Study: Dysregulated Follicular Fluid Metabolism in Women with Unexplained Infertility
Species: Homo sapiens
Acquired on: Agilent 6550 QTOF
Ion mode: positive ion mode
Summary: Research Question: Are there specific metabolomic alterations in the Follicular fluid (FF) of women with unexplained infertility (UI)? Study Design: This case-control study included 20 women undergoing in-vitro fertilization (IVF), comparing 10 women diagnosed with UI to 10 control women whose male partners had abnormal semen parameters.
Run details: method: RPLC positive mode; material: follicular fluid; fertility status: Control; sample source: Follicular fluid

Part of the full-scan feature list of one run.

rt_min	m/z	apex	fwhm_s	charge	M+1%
21.35	279.1569	5.2e2	40	-	-
21.35	133.0654	5.0e2	48	-	-
21.35	158.0203	4.1e2	11	-	-
21.35	241.0500	3.8e2	14	-	-
21.35	124.0840	3.7e2	9	-	-
21.35	101.0791	3.7e2	7	-	-
21.37	111.0800	3.6e3	16	-	-
21.37	147.0536	9.4e2	21	-	-
21.37	151.0495	3.4e2	7	-	-
21.37	178.0701	3.1e2	13	-	-
21.37	147.0228	3.1e2	15	-	-
21.37	134.8858	3.0e2	10	-	-
21.39	130.0851	4.0e2	8	-	-
21.39	160.0954	3.4e2	8	-	-
21.39	198.1224	2.8e2	9	-	-
21.40	235.0941	4.7e2	46	-	-
21.40	190.8468	4.6e2	97	-	-
21.40	199.0949	4.6e2	12	-	-
21.40	182.0158	4.4e2	20	-	-
21.40	413.2629	4.1e2	8	-	-
21.40	146.0247	2.4e2	13	-	-
21.42	162.0548	6.3e2	16	-	-
21.42	118.0650	5.2e2	47	-	-
21.42	208.9543	3.9e2	9	-	-
21.45	126.0544	6.2e2	21	-	-
21.45	197.0305	5.7e2	89	-	-
21.45	146.0908	5.2e2	25	-	-
21.45	211.0912	4.2e2	11	-	-
21.45	281.2446	3.5e2	17	-	-
21.45	392.9516	2.9e2	9	-	-
21.48	207.0790	5.1e2	45	-	-
21.50	145.0379	5.9e2	36	-	-
21.50	202.1784	4.5e2	18	-	-
21.50	217.0135	2.7e2	9	-	-
21.52	145.0653	7.5e2	4	-	-
21.52	237.0625	4.5e2	34	-	-
21.52	129.0689	3.2e2	19	-	-
21.53	153.0609	5.1e2	15	-	-
21.53	174.0548	4.2e2	34	-	-
21.53	130.9975	3.9e2	13	-	-
